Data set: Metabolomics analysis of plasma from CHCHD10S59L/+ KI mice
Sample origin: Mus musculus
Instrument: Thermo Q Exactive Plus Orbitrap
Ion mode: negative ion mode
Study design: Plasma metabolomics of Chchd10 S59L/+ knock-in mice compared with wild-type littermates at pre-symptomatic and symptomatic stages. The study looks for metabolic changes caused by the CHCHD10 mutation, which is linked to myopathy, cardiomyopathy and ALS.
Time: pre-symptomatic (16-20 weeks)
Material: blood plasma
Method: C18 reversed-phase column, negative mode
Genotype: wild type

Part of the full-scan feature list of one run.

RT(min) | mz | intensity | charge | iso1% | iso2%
14.02 | 271.228 | 4.3e5 | - | - | -
14.02 | 299.260 | 3.1e5 | 1 | 22 | -
14.02 | 485.251 | 2.0e5 | 1 | 31 | -
14.03 | 515.288 | 1.7e5 | - | - | -
14.04 | 514.285 | 5.1e5 | - | - | -
14.04 | 582.273 | 1.2e5 | - | - | -
14.05 | 114.989 | 2.5e5 | - | - | -
14.05 | 320.891 | 1.3e5 | - | - | -
14.05 | 115.952 | 1.2e5 | - | - | -
14.06 | 100.932 | 2.5e5 | - | - | -
14.07 | 114.933 | 7.4e5 | - | - | -
14.07 | 341.143 | 4.0e5 | 1 | 14 | -
14.07 | 371.176 | 2.0e5 | 1 | 27 | -
14.07 | 806.218 | 1.8e5 | - | - | -
14.07 | 439.163 | 1.7e5 | 1 | 37 | -
14.07 | 711.114 | 1.3e5 | - | - | -
14.07 | 643.126 | 1.2e5 | - | - | -
14.07 | 285.208 | 5.5e5 | 1 | 26 | -
14.07 | 507.151 | 1.6e5 | 1 | 25 | -
14.08 | 575.138 | 2.0e5 | 1 | 25 | -
14.08 | 377.192 | 1.4e5 | - | - | -
14.08 | 241.217 | 1.9e5 | - | - | -
14.08 | 309.205 | 1.5e5 | - | - | -
14.08 | 370.146 | 1.1e5 | 1 | 35 | -
14.09 | 114.933 | 7.7e5 | - | - | -
14.09 | 299.223 | 2.8e5 | 1 | 22 | -
14.09 | 327.255 | 1.3e5 | 1 | 22 | -
14.10 | 313.239 | 4.0e5 | - | - | -
14.12 | 395.221 | 1.4e5 | - | - | -
14.12 | 592.363 | 1.3e5 | - | - | -
14.12 | 694.431 | 1.3e5 | - | - | -
14.12 | 726.458 | 2.9e5 | 1 | 37 | -
14.13 | 371.221 | 1.3e5 | - | - | -
14.14 | 115.887 | 1.2e5 | - | - | -
14.14 | 303.233 | 7.1e5 | 1 | 23 | -
14.16 | 419.317 | 7.2e5 | 1 | 29 | 8
14.16 | 97.930 | 2.0e5 | - | - | -
14.16 | 487.305 | 1.9e5 | 1 | 47 | -
14.16 | 690.437 | 1.2e5 | - | - | -
14.16 | 299.260 | 2.6e5 | 1 | 21 | -
14.16 | 100.932 | 2.2e5 | - | - | -
14.16 | 480.310 | 1.2e5 | - | - | -
14.17 | 415.209 | 4.7e5 | 1 | 23 | -
14.17 | 347.221 | 4.3e5 | 1 | 19 | -
14.17 | 483.196 | 2.5e5 | - | - | -
14.17 | 681.142 | 1.4e5 | 1 | 39 | -
14.17 | 408.162 | 1.2e5 | 1 | 34 | -
14.17 | 379.158 | 5.8e5 | 1 | 28 | -
14.17 | 409.191 | 3.9e5 | 1 | 27 | -
14.17 | 477.179 | 2.8e5 | 1 | 26 | -
14.17 | 613.154 | 2.7e5 | 1 | 23 | -
14.17 | 545.166 | 2.5e5 | 1 | 28 | -
14.17 | 551.184 | 2.0e5 | 1 | 27 | -
14.17 | 323.190 | 1.5e5 | - | - | -
14.17 | 619.171 | 1.5e5 | - | - | -
14.17 | 687.159 | 1.5e5 | - | - | -
14.17 | 749.129 | 1.3e5 | - | - | -
14.18 | 100.932 | 2.5e5 | - | - | -
14.18 | 115.952 | 1.2e5 | - | - | -
14.19 | 597.359 | 1.4e5 | 1 | 44 | -
14.20 | 511.412 | 1.5e5 | 1 | 34 | -
14.20 | 405.302 | 1.4e5 | 1 | 31 | -
14.21 | 146.960 | 5.6e5 | - | - | -
14.22 | 342.873 | 3.0e5 | - | - | -
14.22 | 398.887 | 1.6e5 | - | - | -
14.22 | 526.352 | 1.4e5 | - | - | -
14.22 | 112.972 | 1.1e5 | - | - | -
14.23 | 786.845 | 1.8e5 | - | - | -
14.24 | 115.887 | 1.3e5 | - | - | -
14.24 | 807.220 | 1.2e5 | - | - | -
14.24 | 780.827 | 1.1e5 | - | - | -
14.25 | 323.107 | 2.3e5 | - | - | -
14.25 | 501.321 | 1.9e5 | 1 | 34 | -
14.25 | 429.301 | 1.6e5 | - | - | -
14.25 | 404.844 | 1.6e5 | - | - | -
14.26 | 433.333 | 6.6e5 | 1 | 33 | -
14.27 | 327.255 | 2.2e5 | - | - | -
14.27 | 115.952 | 1.3e5 | - | - | -
14.30 | 447.910 | 1.5e5 | - | - | -
14.31 | 464.879 | 1.4e5 | - | - | -
14.31 | 331.123 | 1.1e5 | - | - | -
14.31 | 852.562 | 5.7e5 | 1 | 49 | 18
14.31 | 636.389 | 1.6e5 | - | - | -
14.31 | 478.848 | 1.1e5 | - | - | -
14.33 | 115.887 | 1.3e5 | - | - | -
14.33 | 100.932 | 2.6e5 | - | - | -
14.34 | 114.933 | 7.8e5 | - | - | -
14.34 | 100.925 | 4.8e5 | - | - | -
14.34 | 299.223 | 2.3e5 | - | - | -
14.34 | 284.878 | 1.3e5 | - | - | -
14.34 | 313.239 | 1.6e5 | - | - | -
14.36 | 508.877 | 3.7e5 | - | - | -
14.37 | 850.547 | 1.4e5 | - | - | -
14.37 | 130.928 | 1.4e5 | - | - | -
14.38 | 570.369 | 4.2e5 | - | - | -
14.38 | 327.291 | 3.2e5 | 1 | 24 | -
14.38 | 712.840 | 1.8e5 | 1 | 27 | 21
14.38 | 773.329 | 1.1e5 | - | - | -
14.38 | 377.273 | 5.0e5 | 1 | 30 | -
14.38 | 644.852 | 2.5e5 | - | - | -
14.39 | 100.925 | 4.5e5 | - | - | -
14.39 | 100.932 | 2.6e5 | - | - | -
14.39 | 368.890 | 1.6e5 | - | - | -
14.39 | 508.341 | 1.2e5 | - | - | -
14.40 | 704.338 | 5.2e5 | - | - | -
14.41 | 97.930 | 2.4e5 | - | - | -
14.41 | 115.887 | 1.3e5 | - | - | -
14.41 | 114.933 | 7.4e5 | - | - | -
14.41 | 100.925 | 4.3e5 | - | - | -
14.41 | 637.354 | 3.9e5 | - | - | -
14.41 | 772.326 | 2.5e5 | - | - | -
14.42 | 590.158 | 1.1e5 | - | - | -
14.42 | 725.130 | 1.9e5 | - | - | -
14.42 | 793.117 | 1.4e5 | - | - | -
14.42 | 400.156 | 1.1e5 | - | - | -
14.43 | 323.221 | 7.7e5 | 1 | 19 | -
14.43 | 256.237 | 2.2e5 | - | - | -
14.43 | 437.201 | 1.4e5 | 1 | 30 | -
14.43 | 453.179 | 5.6e5 | 1 | 22 | -
14.43 | 527.183 | 4.2e5 | 1 | 23 | -
14.43 | 589.154 | 4.0e5 | - | - | -
14.43 | 663.414 | 1.1e5 | - | - | -
14.44 | 223.181 | 7.7e5 | 1 | 12 | -
14.44 | 385.192 | 7.3e5 | 1 | 26 | -
14.44 | 459.196 | 5.3e5 | 1 | 22 | -
14.44 | 521.167 | 4.6e5 | 1 | 24 | -
14.44 | 595.171 | 2.8e5 | 1 | 30 | -
14.44 | 657.142 | 2.7e5 | 1 | 28 | -
14.44 | 403.164 | 2.4e5 | - | - | -
14.44 | 341.270 | 2.1e5 | 1 | 25 | -
14.44 | 442.167 | 1.8e5 | 1 | 38 | -
14.44 | 401.310 | 1.5e5 | - | - | -
14.44 | 731.147 | 1.5e5 | 1 | 27 | -
14.44 | 663.159 | 1.9e5 | 1 | 50 | -
14.44 | 651.125 | 1.1e5 | - | - | -
14.45 | 299.223 | 1.9e5 | 1 | 16 | -
14.45 | 281.143 | 2.8e5 | - | - | -
14.45 | 384.162 | 2.8e5 | - | - | -
14.46 | 705.342 | 2.0e5 | - | - | -
14.46 | 390.269 | 1.3e5 | - | - | -
14.47 | 327.164 | 1.3e5 | - | - | -
14.49 | 766.308 | 1.2e5 | 1 | 32 | -
14.49 | 100.932 | 2.6e5 | - | - | -
14.49 | 840.313 | 1.4e5 | - | - | -
14.50 | 274.886 | 1.7e5 | - | - | -
14.50 | 115.887 | 1.4e5 | - | - | -
14.50 | 678.436 | 1.3e5 | 1 | 39 | -
14.51 | 114.933 | 6.9e5 | - | - | -
14.52 | 146.960 | 5.5e5 | - | - | -
14.53 | 114.989 | 1.9e5 | - | - | -
14.54 | 323.107 | 1.7e5 | - | - | -
14.54 | 662.367 | 1.1e5 | - | - | -
14.55 | 115.952 | 1.3e5 | - | - | -
14.56 | 114.933 | 7.0e5 | - | - | -
14.56 | 398.887 | 1.4e5 | - | - | -
14.57 | 465.287 | 1.2e5 | - | - | -
14.58 | 594.379 | 3.7e5 | 1 | 41 | -
14.58 | 453.272 | 2.6e5 | 1 | 30 | -
14.58 | 497.142 | 2.4e5 | - | - | -
14.60 | 615.170 | 2.6e5 | - | - | -
14.60 | 621.187 | 1.8e5 | - | - | -
14.60 | 115.887 | 1.4e5 | - | - | -
14.61 | 349.237 | 5.7e5 | 1 | 19 | -
14.61 | 417.224 | 5.4e5 | 1 | 28 | -
14.61 | 381.174 | 4.8e5 | 1 | 33 | -
14.61 | 479.195 | 3.2e5 | 1 | 24 | -
14.61 | 547.182 | 2.5e5 | 1 | 30 | -
14.61 | 553.199 | 2.5e5 | 1 | 34 | -
14.61 | 751.145 | 1.7e5 | 1 | 27 | -
14.61 | 410.177 | 1.3e5 | 1 | 35 | -
14.61 | 757.162 | 1.2e5 | - | - | -
14.61 | 485.212 | 2.8e5 | 1 | 30 | -
14.61 | 411.207 | 4.6e5 | 1 | 17 | -
14.61 | 689.175 | 1.7e5 | 1 | 26 | -
14.62 | 683.157 | 1.8e5 | - | - | -
14.62 | 724.442 | 1.2e5 | - | - | -
14.64 | 362.171 | 2.1e5 | - | - | -
14.65 | 295.176 | 4.4e5 | - | - | -
14.65 | 295.185 | 1.6e5 | - | - | -
14.66 | 429.155 | 4.0e5 | - | - | -
14.66 | 692.452 | 3.5e5 | 1 | 52 | 15
14.66 | 115.887 | 1.3e5 | - | - | -
14.66 | 565.130 | 1.2e5 | - | - | -
14.66 | 114.933 | 7.3e5 | - | - | -
14.67 | 146.960 | 5.4e5 | - | - | -
14.68 | 339.164 | 1.7e5 | - | - | -
14.69 | 100.932 | 5.5e5 | - | - | -
14.69 | 101.932 | 1.3e5 | - | - | -
14.70 | 97.930 | 2.3e5 | - | - | -
14.70 | 101.923 | 1.4e5 | - | - | -
14.71 | 134.894 | 2.7e5 | - | - | -
14.71 | 115.952 | 1.3e5 | - | - | -
14.72 | 114.989 | 2.0e5 | - | - | -
14.72 | 114.933 | 6.9e5 | - | - | -
14.72 | 341.180 | 1.9e5 | 1 | 29 | -
14.74 | 738.144 | 1.4e5 | - | - | -
14.74 | 115.953 | 1.2e5 | - | - | -
14.75 | 489.363 | 1.6e5 | - | - | -
14.76 | 736.139 | 7.6e5 | - | - | -
14.77 | 582.379 | 1.1e5 | - | - | -
14.77 | 115.887 | 1.3e5 | - | - | -
14.78 | 102.956 | 5.2e5 | - | - | -
14.79 | 90.932 | 2.6e5 | - | - | -
14.79 | 118.932 | 1.4e5 | - | - | -
14.80 | 737.142 | 4.3e5 | - | - | -
14.80 | 200.858 | 1.5e5 | - | - | -
14.81 | 313.239 | 2.0e5 | 1 | 25 | -
14.82 | 114.989 | 2.3e5 | - | - | -
14.82 | 136.891 | 1.3e5 | - | - | -
14.82 | 832.537 | 1.1e5 | - | - | -
14.83 | 478.848 | 1.2e5 | - | - | -
14.85 | 114.933 | 7.0e5 | - | - | -
14.85 | 323.107 | 1.9e5 | - | - | -
14.85 | 830.594 | 1.9e5 | - | - | -
14.86 | 467.287 | 1.8e5 | 1 | 34 | -
14.88 | 433.334 | 1.7e5 | 1 | 35 | -
14.89 | 118.932 | 1.6e5 | - | - | -
14.90 | 97.930 | 2.2e5 | - | - | -
14.91 | 112.996 | 1.4e5 | - | - | -
14.92 | 114.933 | 6.9e5 | - | - | -
14.92 | 104.953 | 2.1e5 | - | - | -
14.92 | 114.989 | 2.1e5 | - | - | -
14.92 | 115.886 | 1.5e5 | - | - | -
14.94 | 100.932 | 7.3e5 | - | - | -
14.94 | 134.894 | 2.4e5 | - | - | -
14.94 | 115.886 | 1.4e5 | - | - | -
14.94 | 831.597 | 1.1e5 | - | - | -
14.97 | 355.323 | 1.2e5 | - | - | -
14.98 | 115.952 | 1.5e5 | - | - | -
14.99 | 146.960 | 5.7e5 | - | - | -
15.00 | 113.988 | 6.5e5 | - | - | -
15.01 | 836.558 | 1.1e5 | - | - | -
15.02 | 351.185 | 1.4e5 | - | - | -
15.02 | 161.947 | 1.3e5 | - | - | -
15.02 | 115.954 | 1.1e5 | - | - | -
15.03 | 862.555 | 1.2e5 | - | - | -
15.04 | 835.557 | 3.4e5 | - | - | -
15.04 | 115.887 | 1.4e5 | - | - | -
15.04 | 448.139 | 1.3e5 | - | - | -
15.05 | 410.861 | 2.1e5 | - | - | -
15.05 | 327.164 | 1.4e5 | - | - | -
15.06 | 114.933 | 6.8e5 | - | - | -
15.06 | 447.135 | 6.2e5 | - | - | -
15.06 | 119.034 | 2.2e5 | - | - | -
15.09 | 114.989 | 2.5e5 | - | - | -
15.09 | 75.007 | 2.0e5 | - | - | -
15.09 | 146.923 | 1.1e5 | - | - | -
15.09 | 759.178 | 1.1e5 | - | - | -
15.10 | 283.265 | 7.5e5 | 1 | 19 | -
15.10 | 419.240 | 4.1e5 | 1 | 24 | -
15.10 | 481.210 | 3.0e5 | 1 | 31 | -
15.10 | 753.161 | 2.0e5 | - | - | -
15.10 | 100.932 | 7.1e5 | - | - | -
15.10 | 383.190 | 5.3e5 | 1 | 21 | -
15.10 | 351.252 | 3.0e5 | - | - | -
15.10 | 549.198 | 2.9e5 | 1 | 22 | -
15.10 | 555.215 | 2.5e5 | 1 | 29 | -
15.10 | 487.228 | 2.2e5 | 1 | 29 | -
15.10 | 412.193 | 1.8e5 | - | - | -
15.10 | 691.190 | 1.6e5 | 1 | 30 | -
15.10 | 821.149 | 1.4e5 | 1 | 38 | -
15.10 | 827.165 | 1.1e5 | - | - | -
15.10 | 431.196 | 1.1e5 | - | - | -
15.11 | 413.223 | 3.1e5 | - | - | -
15.11 | 617.185 | 2.7e5 | 1 | 38 | -
15.11 | 685.173 | 2.5e5 | 1 | 24 | -
15.11 | 623.203 | 1.9e5 | 1 | 30 | -
15.11 | 281.143 | 1.7e5 | - | - | -
15.11 | 146.923 | 1.3e5 | - | - | -
15.11 | 130.928 | 1.5e5 | - | - | -
15.12 | 146.960 | 5.7e5 | - | - | -
15.13 | 115.954 | 1.1e5 | - | - | -
15.14 | 375.294 | 3.3e5 | 1 | 27 | -
15.14 | 115.887 | 1.3e5 | - | - | -
15.15 | 429.214 | 2.4e5 | 1 | 35 | -
15.17 | 114.933 | 6.3e5 | - | - | -
15.17 | 146.922 | 1.2e5 | - | - | -
15.20 | 115.952 | 1.4e5 | - | - | -
15.21 | 114.933 | 6.4e5 | - | - | -
15.21 | 461.160 | 1.5e5 | - | - | -
15.23 | 100.932 | 2.4e5 | - | - | -
15.24 | 237.117 | 3.4e5 | - | - | -
15.24 | 145.050 | 1.5e5 | - | - | -
15.24 | 529.148 | 1.2e5 | - | - | -
15.25 | 393.173 | 3.9e5 | - | - | -
15.26 | 596.394 | 1.1e5 | 1 | 49 | -
15.26 | 115.887 | 1.5e5 | - | - | -
15.27 | 860.568 | 2.0e5 | - | - | -
15.28 | 115.886 | 1.3e5 | - | - | -
15.29 | 115.952 | 1.1e5 | - | - | -
15.31 | 115.886 | 1.3e5 | - | - | -
15.32 | 479.302 | 2.8e5 | 1 | 27 | -
15.32 | 323.107 | 1.5e5 | - | - | -
15.35 | 100.932 | 7.0e5 | - | - | -
15.36 | 114.989 | 2.3e5 | - | - | -
15.37 | 115.907 | 4.0e5 | - | - | -
15.37 | 115.932 | 3.8e5 | - | - | -
15.37 | 112.996 | 1.7e5 | - | - | -
15.38 | 115.887 | 1.3e5 | - | - | -
15.39 | 436.878 | 1.4e5 | - | - | -
15.39 | 130.965 | 1.4e5 | - | - | -
15.39 | 279.128 | 1.2e5 | - | - | -
15.40 | 858.553 | 1.6e5 | 1 | 61 | -
15.40 | 804.576 | 1.3e5 | - | - | -
15.40 | 114.989 | 2.0e5 | - | - | -
15.42 | 146.960 | 5.2e5 | - | - | -
15.43 | 100.932 | 6.9e5 | - | - | -
15.44 | 117.924 | 5.7e5 | - | - | -
15.44 | 100.925 | 5.2e5 | - | - | -
15.44 | 668.065 | 2.9e5 | - | - | -
15.44 | 101.023 | 2.3e5 | - | - | -
15.44 | 115.952 | 1.4e5 | - | - | -
15.44 | 861.549 | 2.0e5 | - | - | -
15.45 | 113.988 | 7.1e5 | - | - | -
15.45 | 114.989 | 2.3e5 | - | - | -
15.45 | 170.943 | 1.3e5 | - | - | -
15.47 | 115.954 | 1.2e5 | - | - | -
15.47 | 104.953 | 1.8e5 | - | - | -
15.49 | 115.887 | 1.4e5 | - | - | -
15.50 | 101.923 | 1.6e5 | - | - | -
15.50 | 664.067 | 1.2e5 | - | - | -
15.51 | 84.989 | 3.7e5 | - | - | -
15.53 | 819.560 | 2.7e5 | - | - | -
15.54 | 115.952 | 1.3e5 | - | - | -
15.55 | 100.925 | 4.7e5 | - | - | -
15.55 | 101.023 | 1.7e5 | - | - | -
15.55 | 134.894 | 1.7e5 | - | - | -
15.56 | 818.557 | 5.0e5 | - | - | -
15.57 | 115.887 | 1.3e5 | - | - | -
15.58 | 418.344 | 1.1e5 | - | - | -
15.60 | 100.932 | 6.4e5 | - | - | -
15.60 | 159.980 | 1.2e5 | - | - | -
15.61 | 862.587 | 2.6e5 | - | - | -
15.63 | 417.341 | 2.8e5 | - | - | -
15.63 | 863.588 | 1.2e5 | - | - | -
15.63 | 130.965 | 1.2e5 | - | - | -
15.64 | 117.924 | 4.9e5 | - | - | -
15.67 | 114.933 | 5.3e5 | - | - | -
15.67 | 112.973 | 1.6e5 | - | - | -
15.67 | 115.887 | 1.3e5 | - | - | -
15.67 | 97.930 | 2.5e5 | - | - | -
15.69 | 100.925 | 5.0e5 | - | - | -
15.69 | 130.928 | 1.3e5 | - | - | -
15.69 | 117.924 | 5.7e5 | - | - | -
15.69 | 473.235 | 1.3e5 | - | - | -
15.71 | 444.232 | 1.6e5 | - | - | -
15.71 | 362.238 | 1.2e5 | - | - | -
15.73 | 100.925 | 5.1e5 | - | - | -
15.73 | 472.232 | 2.8e5 | - | - | -
15.73 | 689.502 | 3.1e5 | 1 | 49 | -
15.73 | 860.568 | 2.7e5 | - | - | -
15.74 | 146.960 | 5.1e5 | - | - | -
15.74 | 114.989 | 2.4e5 | - | - | -
15.74 | 643.495 | 1.6e5 | 1 | 28 | -
15.74 | 443.230 | 5.1e5 | - | - | -
15.75 | 114.989 | 1.8e5 | - | - | -
15.76 | 115.907 | 4.2e5 | - | - | -
15.76 | 115.932 | 3.4e5 | - | - | -
15.76 | 112.972 | 1.9e5 | - | - | -
15.76 | 112.997 | 1.6e5 | - | - | -
15.77 | 817.545 | 1.5e5 | - | - | -
15.77 | 100.932 | 2.8e5 | - | - | -
15.78 | 97.930 | 2.2e5 | - | - | -
15.79 | 114.989 | 2.5e5 | - | - | -
15.79 | 115.887 | 1.4e5 | - | - | -
15.79 | 459.369 | 1.3e5 | - | - | -
15.81 | 816.542 | 3.2e5 | - | - | -
15.81 | 114.989 | 2.1e5 | - | - | -
15.81 | 525.360 | 1.3e5 | 1 | 29 | -
15.83 | 537.387 | 1.3e5 | - | - | -
15.85 | 97.930 | 2.3e5 | - | - | -
15.85 | 115.932 | 3.2e5 | - | - | -
15.85 | 101.923 | 1.6e5 | - | - | -
15.85 | 112.996 | 1.4e5 | - | - | -
15.85 | 114.933 | 4.9e5 | - | - | -
15.85 | 338.210 | 3.7e5 | 1 | 14 | -
15.86 | 117.924 | 5.5e5 | - | - | -
15.86 | 115.952 | 1.3e5 | - | - | -
15.86 | 114.989 | 2.1e5 | - | - | -
15.88 | 115.887 | 1.4e5 | - | - | -
15.93 | 114.989 | 1.8e5 | - | - | -
15.93 | 405.194 | 2.7e5 | - | - | -
15.93 | 115.952 | 1.3e5 | - | - | -
15.94 | 146.960 | 5.5e5 | - | - | -
15.96 | 537.387 | 1.3e5 | - | - | -
15.97 | 100.925 | 5.3e5 | - | - | -
15.98 | 846.588 | 1.5e5 | 1 | 57 | -
15.98 | 115.887 | 1.4e5 | - | - | -
15.99 | 114.933 | 5.0e5 | - | - | -
15.99 | 133.923 | 2.3e5 | - | - | -
16.01 | 114.989 | 2.0e5 | - | - | -
16.03 | 115.952 | 1.4e5 | - | - | -
16.06 | 100.932 | 3.0e5 | - | - | -
16.07 | 115.887 | 1.4e5 | - | - | -
16.08 | 146.960 | 5.6e5 | - | - | -
16.08 | 114.989 | 2.0e5 | - | - | -
16.09 | 117.924 | 5.5e5 | - | - | -
16.09 | 114.933 | 5.0e5 | - | - | -
16.11 | 536.389 | 5.5e5 | - | - | -
16.11 | 146.923 | 1.4e5 | - | - | -
